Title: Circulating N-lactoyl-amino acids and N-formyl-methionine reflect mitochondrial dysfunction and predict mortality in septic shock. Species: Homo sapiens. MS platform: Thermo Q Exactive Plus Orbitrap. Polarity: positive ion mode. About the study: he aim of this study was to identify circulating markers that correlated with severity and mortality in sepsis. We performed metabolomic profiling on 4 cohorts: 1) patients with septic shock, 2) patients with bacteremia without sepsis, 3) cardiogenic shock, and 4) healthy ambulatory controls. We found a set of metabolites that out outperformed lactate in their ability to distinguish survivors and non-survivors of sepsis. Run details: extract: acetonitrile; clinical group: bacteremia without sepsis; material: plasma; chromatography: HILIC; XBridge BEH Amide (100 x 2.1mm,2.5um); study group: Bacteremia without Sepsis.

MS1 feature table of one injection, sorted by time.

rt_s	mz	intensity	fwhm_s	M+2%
111	383.373	1.9e5	7	-
111	145.076	1.8e5	12	-
111	225.999	9.0e4	5	-
111	245.057	6.5e4	8	-
111	898.784	5.6e4	22	-
111	271.242	4.8e4	15	-
111	796.524	4.6e4	7	-
111	132.044	4.4e4	7	-
111	138.091	4.2e4	14	-
113	213.098	9.2e4	12	-
113	452.277	7.2e4	7	-
113	605.236	6.0e4	13	-
113	122.096	5.3e4	6	-
114	123.055	5.2e5	5	-
114	126.012	2.2e5	13	-
114	246.068	1.4e5	12	-
114	155.081	4.7e4	17	-
114	115.050	3.5e4	19	-
115	219.096	1.2e5	16	-
115	872.769	1.2e5	32	-
115	303.123	1.0e5	8	-
115	267.052	8.2e4	12	-
115	220.108	4.5e4	13	-
115	899.788	3.6e4	13	-
116	199.001	5.3e5	57	-
116	562.327	2.1e5	12	-
116	876.800	1.9e5	33	-
116	289.248	1.6e5	21	-
116	157.975	9.8e4	53	-
116	848.769	8.8e4	31	-
116	900.800	8.7e4	22	-
116	915.810	6.1e4	29	-
116	178.090	5.9e4	12	-
116	590.322	5.1e4	11	-
116	212.149	3.3e4	9	-
118	123.055	5.7e5	7	-
118	902.816	8.6e4	25	-
118	283.175	7.2e4	13	-
118	170.071	6.3e4	18	-
118	184.170	6.1e4	9	-
118	223.053	5.8e4	15	-
119	566.321	4.0e5	13	-
119	239.149	3.5e5	13	-
119	173.071	2.0e5	31	-
119	560.311	1.8e5	12	-
119	256.175	1.5e5	13	-
119	158.060	1.3e5	48	-
119	225.069	1.2e5	16	-
119	258.066	9.0e4	15	-
119	536.296	4.7e4	15	-
119	240.181	4.4e4	9	-
119	604.408	3.1e4	13	-
120	118.086	8.9e5	21	-
120	244.191	8.3e5	22	-
120	195.123	4.7e5	11	-
120	874.785	2.3e5	37	-
120	86.096	2.3e5	7	-
120	300.202	1.9e5	12	-
120	100.112	1.5e5	96	-
120	582.296	1.1e5	12	-
120	161.018	8.6e4	11	-
120	522.223	8.4e4	35	-
120	266.173	6.8e4	19	-
120	314.147	6.8e4	49	-
120	227.175	6.2e4	16	-
120	142.086	6.0e4	21	-
120	352.165	5.6e4	28	-
120	388.254	5.5e4	12	-
120	298.097	3.7e4	15	-
121	80.050	5.3e5	66	-
121	102.091	4.1e5	82	-
121	344.228	8.6e4	15	-
121	182.129	7.6e4	12	-
121	148.039	7.2e4	44	-
121	496.410	6.5e4	11	-
121	206.139	6.1e4	11	-
121	901.803	6.1e4	21	-
121	329.005	6.0e4	44	-
121	143.082	3.9e4	39	-
121	186.126	3.8e4	10	-
121	202.994	3.5e4	8	-
121	290.252	2.9e4	12	-
122	151.096	6.3e5	10	-
122	261.065	1.9e5	38	-
122	243.181	1.8e5	13	-
122	589.302	1.0e5	13	-
122	173.078	9.0e4	12	-
122	332.149	8.5e4	15	-
122	877.804	7.9e4	34	-
122	230.186	6.2e4	11	-
122	143.118	6.0e4	15	-
122	198.185	5.2e4	15	-
122	133.086	4.8e4	13	-
122	73.076	4.5e4	31	-
124	226.180	8.3e5	21	-
124	126.091	3.3e5	13	-
124	168.123	1.6e5	12	-
124	904.591	1.3e5	10	-
124	207.110	1.1e5	12	-
124	89.060	8.8e4	8	-
124	196.154	6.6e4	8	-
124	79.021	4.6e4	6	-
124	78.285	3.8e4	7	-
125	302.244	1.7e5	18	-
125	125.107	1.0e5	13	-
125	781.458	9.3e4	13	-
125	585.266	9.1e4	18	-
125	627.534	8.5e4	11	-
125	850.783	5.9e4	36	-
125	587.286	4.9e4	10	-
125	520.287	4.6e4	7	-
125	496.463	4.3e4	7	-
125	95.024	3.9e4	8	-
125	464.312	3.2e4	19	-
125	788.669	3.0e4	13	-
126	74.096	6.4e5	68	-
126	462.201	1.1e5	27	-
126	410.326	8.4e4	23	-
126	479.332	6.3e4	8	-
126	87.055	2.8e4	10	-
127	86.096	1.9e5	7	-
127	478.197	8.4e4	41	-
127	126.895	5.1e4	13	-
127	507.364	4.1e4	5	-
127	71.073	3.3e4	11	-
127	85.028	3.1e4	21	-
128	193.097	7.7e5	12	-
128	163.086	1.1e5	11	-
128	147.055	7.4e4	43	-
130	590.453	5.2e4	25	-
130	598.317	4.3e4	5	-
130	81.070	4.2e4	17	-
131	658.286	3.1e5	27	-
131	104.071	1.8e5	13	-
131	478.326	1.6e5	6	-
131	574.317	1.4e5	25	-
131	124.897	6.5e4	13	-
131	97.040	6.4e4	83	-
131	544.296	6.3e4	24	-
131	348.274	5.5e4	19	-
131	301.118	4.3e4	36	-
131	364.142	4.0e4	35	-
131	179.064	3.7e4	7	-
131	101.035	3.0e4	22	-
131	195.138	2.8e4	12	-
131	199.108	2.8e4	18	-
132	154.069	2.3e5	14	-
132	72.081	1.7e5	11	-
132	384.079	1.1e5	22	-
132	240.159	6.5e4	11	-
132	164.074	5.6e4	8	-
132	849.773	5.5e4	15	-
132	172.097	5.2e4	41	-
132	490.366	5.1e4	12	-
132	213.160	4.4e4	36	-
132	620.230	4.3e4	16	-
132	279.101	4.2e4	39	-
132	140.011	3.6e4	16	-
132	341.251	3.2e4	10	-
133	496.410	9.1e4	16	-
133	552.402	7.0e4	28	-
133	256.263	6.9e4	36	-
133	333.144	6.5e4	28	-
133	573.374	5.4e4	25	-
133	794.471	4.5e4	13	-
133	185.076	4.3e4	21	-
133	416.263	3.6e4	11	-
134	86.096	2.3e5	34	-
134	509.344	1.1e5	19	-
134	564.438	9.9e4	11	-
134	597.287	9.8e4	45	-
134	195.113	7.3e4	13	-
134	392.288	5.3e4	82	-
134	181.170	4.7e4	16	-
134	399.346	4.0e4	17	-
134	131.090	4.0e4	25	-
134	123.092	3.7e4	16	-
136	169.097	7.3e5	18	-
136	496.378	6.8e5	28	-
136	130.159	4.2e5	8	-
136	582.423	4.2e5	10	-
136	496.371	3.4e5	22	-
136	510.393	2.8e5	25	-
136	520.381	1.9e5	28	-
136	659.291	1.3e5	27	-
136	520.372	1.3e5	24	-
136	340.248	1.3e5	25	-
136	524.404	1.1e5	23	-
136	496.711	1.0e5	18	-
136	520.392	8.5e4	24	-
136	162.055	6.3e4	23	-
136	456.299	5.3e4	21	-
136	167.056	5.3e4	10	-
136	155.070	4.6e4	33	-
136	167.074	4.4e4	6	-
136	130.587	4.1e4	17	-
136	109.101	3.9e4	12	-
136	468.344	3.7e4	8	-
136	166.062	3.4e4	18	-
137	328.248	4.8e5	29	-
137	580.409	4.2e5	11	-
137	527.296	2.6e5	25	-
137	317.252	2.5e5	31	-
137	496.291	2.4e5	27	-
137	602.393	1.9e5	10	-
137	438.297	1.2e5	13	-
137	130.086	1.0e5	16	-
137	241.093	8.3e4	12	-
137	119.085	7.6e4	17	-
137	598.266	6.1e4	40	-
137	994.679	6.1e4	10	-
137	388.306	5.6e4	27	-
137	128.071	5.4e4	11	-
137	492.308	4.6e4	19	-
137	442.352	4.3e4	7	-
137	520.741	3.6e4	7	-
137	416.337	3.1e4	22	-
138	508.340	3.4e5	28	-
138	177.066	1.0e5	21	-
138	512.361	8.9e4	25	-
138	495.977	8.4e4	11	-
138	92.037	8.4e4	51	-
138	452.277	6.3e4	32	-
138	973.624	4.6e4	18	-
138	316.239	4.6e4	31	-
138	117.102	4.5e4	44	-
138	408.180	3.9e4	14	-
138	115.050	3.8e4	17	-
138	312.155	3.2e4	14	-
139	578.392	6.5e5	13	-
139	543.325	6.2e5	29	-
139	483.327	4.7e5	24	-
139	509.379	2.5e5	27	-
139	532.338	1.0e5	10	-
139	170.100	7.7e4	19	-
139	495.961	7.3e4	18	-
139	963.640	6.2e4	10	-
139	530.322	5.8e4	24	-
139	488.984	4.8e4	27	-
139	660.292	4.7e4	16	-
139	110.184	4.3e4	8	-
139	124.334	4.2e4	23	-
139	422.196	4.2e4	10	-
139	71.072	3.5e4	25	-
139	490.982	3.2e4	10	-
141	526.292	8.2e5	25	-
141	528.310	1.8e5	24	-
141	478.329	1.6e5	12	-
141	127.087	1.0e5	13	-
141	386.290	9.4e4	26	-
141	183.113	7.9e4	13	-
141	552.378	7.1e4	15	-
141	989.656	6.6e4	18	-
141	615.245	3.9e4	12	-
141	154.086	3.9e4	16	-
141	518.821	3.6e4	11	-
141	538.350	3.5e4	11	-
141	71.073	3.2e4	11	-
142	558.295	3.1e5	12	-
142	72.081	1.6e5	31	-
142	136.039	1.4e5	12	-
142	502.427	6.7e4	9	-
142	490.363	6.4e4	9	-
142	178.035	5.4e4	82	-
142	384.274	4.6e4	24	-
142	977.655	4.6e4	13	-
142	187.126	3.8e4	69	-
142	117.066	3.4e4	16	-
142	86.095	3.3e4	13	-
142	541.369	3.0e4	19	-
143	212.164	1.0e5	18	-
143	154.050	7.3e4	11	-
143	338.232	7.1e4	28	-
143	765.988	7.0e4	10	-
143	778.992	6.6e4	9	-
143	997.623	5.8e4	17	-
143	122.096	4.6e4	69	-
143	466.292	3.9e4	9	-
143	274.183	3.9e4	17	-
143	147.003	3.6e4	9	-
143	975.638	2.8e4	7	-
144	118.086	6.3e5	19	-
144	160.097	4.0e5	10	-
144	119.086	1.0e5	11	-
144	315.134	1.0e5	43	-
144	337.142	9.9e4	44	-
144	230.175	9.8e4	17	-
144	168.113	9.0e4	15	-
144	175.048	7.1e4	15	-
144	243.134	6.4e4	39	-
144	777.986	5.9e4	12	-
144	235.174	5.2e4	10	-
144	176.139	5.1e4	21	-
144	151.061	4.9e4	11	-
144	540.305	4.9e4	17	-
144	477.213	4.5e4	14	-
144	218.150	4.4e4	7	-
144	412.285	4.3e4	16	-
144	102.055	4.2e4	26	-
144	95.086	3.5e4	28	-
144	303.236	3.4e4	20	-
144	217.107	3.3e4	22	-
144	464.282	3.2e4	8	-
144	387.293	2.7e4	13	-
145	454.293	9.3e5	26	-
145	480.309	6.9e5	22	-
145	328.187	3.6e5	14	-
145	516.306	2.0e5	10	-
145	417.319	1.6e5	32	-
145	129.066	1.5e5	10	-
145	524.275	1.2e5	11	-
145	448.306	1.1e5	25	-
145	540.365	1.1e5	27	-
145	504.342	1.1e5	12	-
145	600.281	8.3e4	50	-
145	603.298	8.3e4	9	-
145	317.149	7.4e4	47	-
145	279.170	6.8e4	14	-
145	532.281	5.6e4	15	-
145	600.325	5.5e4	9	-
145	548.275	5.1e4	20	-
145	576.281	4.9e4	6	-
145	251.077	4.8e4	6	-
145	414.321	4.8e4	21	-
145	618.245	4.3e4	11	-
145	137.046	4.1e4	6	-
145	903.819	3.8e4	5	-
145	148.097	3.5e4	9	-
145	168.066	3.1e4	9	-
145	716.339	2.9e4	9	-
147	504.308	2.0e5	17	-
147	104.992	1.4e5	20	-
147	142.086	6.1e4	16	-
147	477.279	3.8e4	15	-
147	118.069	3.5e4	53	-
147	520.280	3.5e4	5	-
147	412.306	3.4e4	23	-
147	147.076	3.3e4	10	-
148	163.123	4.2e5	13	-
148	490.291	1.7e5	13	-
148	302.233	1.6e5	22	-
148	318.170	1.0e5	10	-
148	109.032	7.2e4	8	-
148	182.079	4.6e4	13	-
148	145.097	3.8e4	10	-
149	315.236	3.0e5	25	-
149	312.217	2.1e5	22	-
149	500.276	1.9e5	18	-
149	129.102	8.2e4	10	-
149	506.264	5.0e4	9	-
151	167.154	2.8e4	19	-
152	516.249	3.5e4	9	-
153	96.044	8.2e5	12	-
153	476.276	1.5e5	19	-
153	218.007	6.1e4	18	-
153	375.098	4.2e4	15	-
153	522.257	3.9e4	13	-
153	430.162	3.9e4	40	-
154	167.079	6.7e4	9	-
154	879.741	3.4e4	14	-
154	160.965	3.2e4	14	-
154	283.140	3.1e4	13	-
156	102.066	2.5e5	12	-
156	140.068	7.8e4	18	-
156	111.020	6.4e4	12	-
156	155.154	6.3e4	18	-
156	265.116	5.8e4	41	-
156	550.290	3.4e4	23	-
156	881.756	2.9e4	23	-
157	172.040	4.1e5	10	5
157	85.028	3.1e4	19	-
160	86.060	2.1e5	14	-
160	238.141	6.4e4	18	-
160	208.112	3.3e4	11	-
161	450.321	3.6e5	35	-
161	432.311	2.6e5	35	-
161	150.058	1.7e5	13	5
161	414.300	1.7e5	33	-
161	526.265	8.5e4	38	-
161	167.093	8.4e4	14	-
161	199.083	7.9e4	13	-
161	113.071	6.8e4	15	-
161	221.065	5.2e4	13	-
161	470.288	4.3e4	36	-
161	488.277	4.0e4	32	-
161	533.325	3.7e4	32	-
161	221.158	3.2e4	9	-
161	319.174	3.0e4	10	-
165	318.170	1.3e5	10	-
165	198.149	5.9e4	19	-
165	267.077	4.6e4	11	-
166	512.335	6.4e5	28	6
166	534.316	1.3e5	36	-
166	300.217	9.8e4	23	-
166	235.119	9.4e4	13	-
166	184.083	5.2e4	12	-
166	142.061	5.0e4	13	-
166	415.304	4.5e4	36	-
166	245.095	3.5e4	11	-
166	158.081	3.1e4	13	-
